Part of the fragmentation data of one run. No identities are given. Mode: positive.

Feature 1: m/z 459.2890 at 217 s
133.088:100 177.117:65 129.104:30 201.129:30 229.126:25 175.097:22 457.238:21 159.095:21 205.102:19 130.112:18 173.131:18 116.074:18 215.147:18 183.152:18 136.075:17 217.087:16 256.102:16 234.114:16 441.193:14 145.065:14 105.070:14 156.105:14

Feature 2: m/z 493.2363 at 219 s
493.237:100 120.081:40 215.145:30 110.074:29 156.011:29 159.115:28 129.106:26 419.199:26 136.081:24 265.114:23 185.169:22 279.139:22 182.087:20 237.135:20 201.130:18 188.074:18 231.106:18 314.192:18 229.117:17 186.126:17 223.157:16 361.144:15

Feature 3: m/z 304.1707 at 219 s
160.079:100 304.173:84 172.067:62 272.120:27 143.122:26 161.080:24 146.060:23 130.066:21 185.089:18 229.134:18 100.077:17 122.066:17 170.074:17 129.068:17 156.075:16 189.074:16 230.134:16 132.087:16 121.085:16 173.068:16 204.119:16 217.126:15

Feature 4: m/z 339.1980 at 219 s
196.100:100 197.087:39 136.080:22 181.099:14 163.091:13 164.073:11 151.080:8 182.087:7 137.062:6 165.055:5 229.157:5 194.122:5 198.094:4 150.099:4 126.096:4

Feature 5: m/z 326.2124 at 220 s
168.116:100 214.121:44 153.107:16 326.209:15 169.114:13 110.071:12 178.122:11 170.127:8 192.102:8 178.071:7 187.140:7 225.153:7 132.079:7 120.082:7 279.183:7 281.212:7 261.067:6 209.097:6 150.095:6 129.105:6 134.096:6 139.041:6

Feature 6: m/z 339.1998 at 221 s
196.101:100 181.101:29 197.085:27 163.089:20 136.078:20 182.084:16 126.093:14 151.079:12 164.075:11 194.122:8 137.083:7 137.065:6 165.060:6 121.082:5 198.085:5 108.083:4 322.114:4

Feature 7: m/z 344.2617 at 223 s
185.169:100 245.188:32 132.106:21 213.162:19 129.105:18 232.177:17 267.066:17 183.152:17 197.069:16 243.140:15 183.049:15 221.096:14 187.109:14 203.099:14 162.059:14 199.185:13 201.137:13 152.074:13 163.044:12 229.160:12 242.136:12 283.119:12

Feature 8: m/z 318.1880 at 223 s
188.075:100 159.096:92 164.074:37 132.085:35 144.083:35 146.064:35 129.106:34 170.061:32 120.084:25 136.079:25 142.066:25 130.064:20 118.064:20 242.083:20 158.098:19 187.077:17 215.065:17 160.098:16 187.129:16 133.068:15 183.013:15 112.080:15

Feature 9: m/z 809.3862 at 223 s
244.098:100 343.166:67 216.103:40 555.254:33 426.204:33 573.266:29 809.385:29 155.074:27 444.218:24 237.130:23 231.102:22 312.163:21 273.144:18 359.181:18 467.230:17 325.154:17 556.248:17 720.339:17 301.137:16 326.162:16 201.129:15 532.206:15

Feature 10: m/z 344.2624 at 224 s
185.169:100 245.189:27 132.104:26 231.173:26 199.185:22 213.164:16 186.173:16 229.159:12 263.076:12 211.077:11 187.151:11 326.154:11 173.131:10 202.089:9 161.103:9 148.080:9 181.048:9 201.123:9 232.178:9 239.075:8 229.106:8 124.074:8

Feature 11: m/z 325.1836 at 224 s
164.074:100 136.079:62 182.085:12 165.078:11 137.081:6 124.077:6 122.064:6 208.140:4 126.093:4

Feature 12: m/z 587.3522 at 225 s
201.127:100 357.189:91 339.175:66 245.119:51 211.109:50 229.122:49 197.129:48 118.089:44 341.225:43 214.159:43 196.149:42 243.143:41 101.073:39 246.121:38 183.115:36 585.330:36 228.141:35 185.170:33 202.130:32 215.144:32 102.057:29 173.091:27

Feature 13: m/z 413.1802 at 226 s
190.090:100 291.104:88 245.097:43 172.080:23 144.084:22 292.103:18 235.113:14 217.102:14 164.073:14 133.068:13 247.109:10 146.100:9 191.095:9 132.082:9 118.069:8 115.055:8 200.076:7 218.087:7 173.110:7 273.091:6 246.099:6 176.073:6

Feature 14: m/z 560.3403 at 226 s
133.088:100 177.113:93 543.328:79 155.074:76 201.129:61 173.085:49 136.078:48 187.109:47 228.142:44 99.044:41 159.075:40 348.162:40 305.165:38 245.124:37 316.121:37 164.075:37 560.340:36 543.299:34 175.099:33 243.128:33 235.147:33 129.102:32

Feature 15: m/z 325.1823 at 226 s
164.074:100 136.078:60 165.077:16 182.085:16 208.136:6 126.094:6 124.077:6 137.083:5 137.062:5 307.133:5

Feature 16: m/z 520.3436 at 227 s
133.088:100 177.116:48 503.317:16 221.140:15 504.329:15 265.172:7 134.092:7 459.293:6 178.117:6 120.082:6 175.100:6 309.193:5 327.206:5 131.074:5 159.089:5 182.085:5 201.126:5 136.079:5 129.107:4

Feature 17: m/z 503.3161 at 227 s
133.088:100 177.113:48 201.126:26 186.090:19 185.095:17 215.144:16 183.152:15 110.073:15 217.124:13 120.082:12 173.129:11 174.136:10 180.100:10 150.060:10 136.079:10 360.152:10 167.081:10 298.181:10 143.120:9 221.141:9 129.105:9 500.185:9

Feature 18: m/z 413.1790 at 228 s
291.103:100 190.089:97 144.083:27 245.097:24 164.074:20 133.066:19 292.107:17 217.100:16 115.055:15 146.095:12 172.080:12 235.109:11 131.075:10 132.084:10 191.094:10 171.093:10 200.075:9 273.091:9 183.114:9 261.127:8 247.113:8 118.067:8

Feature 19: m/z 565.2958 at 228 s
565.296:100 136.079:14 120.082:14 215.140:9 180.105:9 110.071:8 182.082:8 221.097:8 193.095:8 129.106:7 223.151:7 262.072:7 300.107:6 116.072:6 268.092:6 213.128:6 187.148:6 263.101:6 159.089:6 300.127:6 213.070:6 203.093:6

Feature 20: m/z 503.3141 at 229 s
133.087:100 180.102:61 120.082:41 177.115:38 285.153:38 136.079:37 309.021:34 387.156:34 500.224:33 500.259:32 159.091:31 329.122:31 183.150:30 327.038:30 326.080:30 242.152:30 246.095:29 124.082:29 201.125:29 267.119:29 111.044:29 171.115:27

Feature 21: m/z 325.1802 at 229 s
164.072:100 136.077:81 182.083:36 126.094:31 137.060:20 165.062:18 165.001:13 165.068:12 137.081:12 237.039:8 267.071:8 91.056:8 120.084:7 200.095:7 174.998:6 235.028:5 274.102:5 308.147:5 166.074:4 208.991:4 253.078:4 166.056:4

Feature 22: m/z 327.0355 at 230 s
136.077:100 164.072:50 182.083:36 126.093:28 165.001:25 137.061:22 237.038:16 91.056:15 165.058:13 138.063:12 165.074:11 175.001:9 208.991:9 179.087:8 150.985:7 290.154:6 193.017:6 130.065:6 292.115:6 154.085:6 222.114:6 155.087:6

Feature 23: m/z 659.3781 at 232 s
287.139:100 216.101:90 358.175:59 189.122:21 288.137:20 129.105:20 471.261:20 136.075:17 359.172:17 181.060:16 340.172:15 329.184:15 199.069:13 315.170:13 299.141:13 116.073:13 156.016:12 199.100:12 341.151:12 426.231:12 443.264:12 105.067:12

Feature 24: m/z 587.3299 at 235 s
585.287:100 155.071:40 133.088:37 177.112:27 136.076:25 216.109:22 244.099:22 173.078:22 129.103:22 120.082:22 131.073:21 201.124:20 111.054:18 300.136:18 585.149:18 325.136:17 404.227:17 195.120:17 263.107:16 169.132:16 227.093:16 261.130:15

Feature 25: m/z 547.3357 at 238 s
136.077:100 133.087:98 120.082:63 187.108:59 201.117:57 185.167:53 180.101:47 215.138:45 166.083:44 129.102:42 177.114:40 159.112:39 175.100:38 297.081:36 271.099:36 121.084:35 356.229:32 191.071:31 211.103:31 343.195:31 243.140:30 201.086:30

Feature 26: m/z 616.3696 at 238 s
214.118:100 272.160:69 197.091:28 185.097:22 173.074:21 186.123:20 120.079:20 369.236:19 499.277:18 582.318:18 369.097:18 187.142:18 116.072:17 352.152:17 384.217:17 188.079:17 385.244:17 334.141:17 233.151:17 243.140:17 404.244:16 517.299:16

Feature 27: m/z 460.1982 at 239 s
460.198:100 306.134:51 180.102:41 137.059:40 187.108:28 229.118:27 324.143:27 206.082:23 307.134:20 224.088:19 201.123:18 214.123:18 183.112:16 292.123:16 181.102:15 280.155:14 120.079:14 360.147:13 215.140:13 129.103:13 229.152:12 148.070:12

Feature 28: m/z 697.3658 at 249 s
697.366:100 133.088:1 289.155:1 136.078:1 187.115:1 695.298:1 339.181:1 695.031:1 155.070:1 695.340:1 458.184:1 166.087:1 413.224:1 173.082:1 533.240:1 351.194:1 120.081:1 195.119:1 382.196:1 199.072:1 694.422:1 177.107:1

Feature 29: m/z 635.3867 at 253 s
315.134:100 133.084:99 182.078:87 120.081:70 164.072:64 180.100:59 309.179:59 136.077:57 452.219:47 166.083:44 126.088:44 177.113:40 313.151:40 173.129:39 283.142:38 207.071:38 302.113:37 347.150:36 121.029:36 218.088:35 291.169:35 271.099:35

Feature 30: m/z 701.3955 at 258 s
701.398:100 133.086:1 398.195:1 698.350:1 199.103:1 180.103:1 699.380:1 181.106:1 699.320:1 213.083:1 443.795:1 188.080:1 254.145:1 137.062:1 460.161:1 178.117:1 259.135:1 681.421:1 407.188:1 301.148:1 327.142:1 343.207:1

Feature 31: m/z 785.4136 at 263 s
785.414:100 397.172:2 351.170:2 155.069:2 177.109:2 180.103:1 509.191:1 783.326:1 765.449:1 310.216:1 450.202:1 212.109:1 278.148:1 190.085:1 229.149:1 782.468:1 352.175:1 243.143:1 134.086:1 429.267:1 146.112:1 437.185:1

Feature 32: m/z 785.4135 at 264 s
785.412:100 351.164:4 314.111:3 397.172:3 180.103:2 111.047:2 305.182:2 155.069:2 280.123:2 213.080:2 782.355:2 133.086:2 357.177:2 765.442:1 138.046:1 783.357:1 341.133:1 136.073:1 156.073:1 271.141:1 182.102:1 493.155:1

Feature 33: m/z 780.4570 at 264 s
133.084:100 155.070:70 763.435:49 177.112:47 397.178:35 137.063:34 173.080:33 156.073:29 175.096:27 129.054:24 195.124:23 778.312:22 111.048:21 273.067:20 99.041:19 117.094:19 109.068:19 331.153:18 392.115:18 375.204:18 132.073:17 391.208:17

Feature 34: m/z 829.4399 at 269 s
829.440:100 133.085:2 229.156:2 156.072:1 826.483:1 180.101:1 155.072:1 477.276:1 314.165:1 397.188:1 217.107:1 201.099:1 305.183:1 825.526:1 168.097:1 285.111:1 458.277:1 351.177:1 215.144:1 227.103:1 337.182:1 452.226:1

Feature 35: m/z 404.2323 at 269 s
180.099:100 177.111:66 144.077:65 402.214:52 173.083:45 256.104:41 99.044:41 214.086:41 155.069:38 120.078:37 261.146:37 185.099:35 161.062:34 262.115:33 221.135:32 267.093:32 203.079:31 381.201:31 233.067:30 133.088:29 151.094:29 237.130:28

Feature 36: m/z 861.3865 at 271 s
159.092:100 861.395:85 120.082:83 136.077:73 859.363:71 130.065:64 141.105:31 112.084:30 129.100:29 180.101:29 314.166:26 305.187:24 475.247:23 854.645:23 854.375:23 127.038:22 137.065:22 491.147:22 449.163:21 532.261:21 854.157:20 417.169:20

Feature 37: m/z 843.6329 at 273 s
843.622:100 136.075:37 120.079:36 132.081:35 180.100:30 130.062:29 159.092:28 155.069:22 229.157:21 213.086:21 137.071:20 840.430:19 141.066:17 277.155:17 188.091:16 177.051:16 160.092:16 468.212:16 99.046:16 577.181:16 293.194:16 495.177:15

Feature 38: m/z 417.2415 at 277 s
180.103:100 143.117:39 159.091:19 132.079:16 177.113:14 233.077:12 296.115:12 272.132:12 225.164:12 257.084:12 133.086:12 272.181:12 171.111:12 316.144:12 192.104:11 352.162:11 417.243:11 166.086:11 168.095:11 211.144:11 172.120:11 212.128:11

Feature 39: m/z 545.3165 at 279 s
180.102:100 195.119:44 133.084:43 129.102:34 238.074:31 201.120:29 120.081:28 188.074:28 305.189:28 300.159:26 229.151:25 229.115:25 282.138:24 301.151:23 164.072:22 263.140:22 361.177:21 254.109:21 311.090:20 194.119:20 345.175:20 166.080:20

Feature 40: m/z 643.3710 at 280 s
305.186:100 180.102:62 166.086:24 306.190:23 245.165:12 181.105:8 168.102:7 138.092:7 182.081:6 167.089:5 246.171:4

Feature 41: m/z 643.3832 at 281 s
305.186:100 180.102:95 166.086:31 306.187:24 168.101:17 185.128:15 229.116:15 245.166:13 157.132:12 181.105:11 138.094:8 413.240:8 185.167:7 253.187:7 284.196:7 215.139:6 182.079:6 243.133:6 231.171:6 197.124:5 108.080:5 239.171:5

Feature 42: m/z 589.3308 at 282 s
586.807:100 180.101:96 587.307:78 586.303:56 437.233:54 166.086:51 215.137:39 136.075:36 168.104:36 286.111:36 111.045:34 133.086:34 393.209:32 217.107:30 305.182:29 137.058:28 181.103:26 164.075:25 297.074:24 287.129:24 147.114:24 345.182:23

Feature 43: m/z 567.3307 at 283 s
133.086:100 180.102:53 182.083:32 168.104:31 212.095:28 166.085:26 111.045:25 438.262:24 534.293:24 283.180:24 155.071:22 199.100:21 295.103:20 564.286:20 141.076:20 565.292:20 309.131:20 305.186:19 195.123:19 327.206:19 175.095:18 408.224:18

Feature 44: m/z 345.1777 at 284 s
327.169:100 184.045:59 295.092:56 267.100:53 249.090:41 207.083:31 126.093:26 166.084:25 186.039:25 162.104:24 179.082:24 225.088:23 327.100:23 190.088:23 150.052:22 180.102:21 93.073:21 91.054:20 163.080:20 138.064:20 173.062:20 328.175:19

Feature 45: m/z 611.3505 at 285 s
343.165:100 470.265:97 344.172:91 345.179:72 609.329:68 486.261:57 608.823:54 180.103:41 608.314:36 468.250:29 133.086:29 346.183:28 166.087:27 471.267:24 487.263:23 469.254:23 466.240:18 484.243:17 485.253:16 437.241:15 137.060:13 592.324:13

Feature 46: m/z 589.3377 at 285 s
133.085:100 180.103:77 111.045:53 287.148:46 199.095:43 155.070:35 586.807:33 177.112:32 297.158:31 159.090:26 120.083:26 587.313:25 243.127:25 463.210:25 261.128:25 285.147:23 375.205:22 305.185:21 586.305:20 229.158:20 137.058:20 135.101:19

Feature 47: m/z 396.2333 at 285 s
180.102:100 351.172:19 190.086:16 181.106:9 215.117:6 352.176:6 164.073:6 273.126:6 272.131:5 126.091:4

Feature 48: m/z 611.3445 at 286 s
611.342:100 345.182:89 470.267:73 486.262:54 344.173:42 343.164:35 609.329:22 471.271:21 346.184:19 487.266:18 608.820:16 608.325:10 180.103:9 166.086:9 468.251:7 591.314:7 305.157:6 469.256:6 466.231:5 133.086:5 484.248:5 488.266:4

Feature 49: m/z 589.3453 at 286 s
133.086:100 177.112:58 180.101:48 111.044:35 586.302:34 199.095:31 305.186:27 218.120:26 586.805:26 419.232:22 181.106:21 243.127:21 331.183:20 137.059:20 175.097:19 168.104:19 239.152:19 155.071:18 229.121:18 297.162:18 113.058:17 455.203:17

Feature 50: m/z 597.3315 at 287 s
292.096:100 472.245:48 345.181:39 597.329:39 180.102:35 470.268:35 284.196:21 293.100:21 185.131:16 294.093:15 305.152:15 473.251:15 437.233:14 261.130:12 346.186:11 181.106:10 166.088:9 239.149:9 397.286:9 133.088:9 393.214:9 111.040:8

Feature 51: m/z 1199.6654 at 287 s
1199.664:100 155.069:16 173.076:9 180.099:9 305.187:8 133.084:8 177.117:8 375.206:6 331.171:5 186.078:5 243.118:5 270.141:5 419.226:5 159.065:5 141.052:4 205.118:4 551.232:4 1197.553:4 219.125:4 668.632:4 143.067:4 276.102:4

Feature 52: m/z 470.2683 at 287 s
345.181:100 347.172:84 346.185:26 180.103:26 182.093:23 156.074:18 348.175:17 329.162:16 346.146:12 136.084:12 166.090:12 167.091:12 230.104:12 195.099:11 124.077:11 196.101:11 110.072:10 343.163:10 121.104:10 374.188:10 468.301:10 153.073:9

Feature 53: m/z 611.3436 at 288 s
611.340:100 345.182:88 470.266:62 486.261:49 344.175:43 343.168:30 471.267:25 180.102:20 609.330:17 487.269:14 346.184:14 133.088:13 166.086:10 468.252:9 437.237:8 466.234:8 469.255:8 488.266:7 608.314:7 608.822:7 305.187:6 243.126:5

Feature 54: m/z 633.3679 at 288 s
133.087:100 630.832:98 630.333:82 631.336:75 177.112:57 180.102:54 261.135:37 230.111:36 305.187:34 375.198:33 343.167:30 437.239:29 137.060:29 159.091:27 120.081:26 173.077:26 166.087:26 134.091:25 305.160:24 631.826:24 393.214:24 349.186:22

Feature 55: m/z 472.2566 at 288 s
347.172:100 348.175:17 472.260:14 301.168:10 180.103:10 345.184:6 430.217:6 168.079:6 454.252:5 182.090:5 229.149:5 331.141:5 329.161:4 288.159:4

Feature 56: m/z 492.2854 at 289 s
180.102:100 199.185:28 368.143:27 198.085:26 188.054:25 206.084:23 306.093:22 199.109:21 474.307:21 261.156:21 181.100:20 133.085:20 221.157:20 180.142:20 123.119:20 155.069:19 185.088:19 121.099:19 168.105:19 183.078:18 194.110:18 159.110:18

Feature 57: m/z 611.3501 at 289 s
470.269:100 345.183:90 611.347:84 486.263:63 471.271:32 487.266:21 346.185:19 166.086:9 180.103:7 472.274:6 142.086:6 344.173:6 133.087:5

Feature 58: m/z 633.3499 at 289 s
633.345:100 343.167:64 630.838:27 344.170:19 630.326:19 133.088:13 631.340:11 180.101:10 261.131:10 510.220:10 631.836:8 467.245:7 305.161:7 393.205:7 287.148:6 437.232:6 177.111:5 391.193:5 349.189:5 481.261:4 277.095:4 345.172:4

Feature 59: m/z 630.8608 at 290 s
133.087:100 177.112:85 437.237:79 180.102:76 393.209:67 349.182:53 155.072:51 481.264:46 305.165:46 343.165:45 217.105:42 166.087:41 243.122:38 438.249:38 199.096:37 394.198:33 525.282:32 181.109:30 331.170:29 284.155:29 503.257:28 110.071:26

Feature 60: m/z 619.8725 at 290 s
133.087:100 180.100:98 177.110:92 558.026:71 349.183:69 540.014:69 261.132:68 137.060:68 199.098:65 305.160:62 437.235:59 525.285:56 393.214:54 156.070:53 481.266:51 482.272:51 287.148:41 164.075:41 315.132:41 605.294:39 477.991:39 455.984:39

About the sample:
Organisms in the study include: Homo sapiens, Rattus norvegicus
Instrument: maXis
Preparation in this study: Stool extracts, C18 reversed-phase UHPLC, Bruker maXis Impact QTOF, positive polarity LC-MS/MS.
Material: stool
Method: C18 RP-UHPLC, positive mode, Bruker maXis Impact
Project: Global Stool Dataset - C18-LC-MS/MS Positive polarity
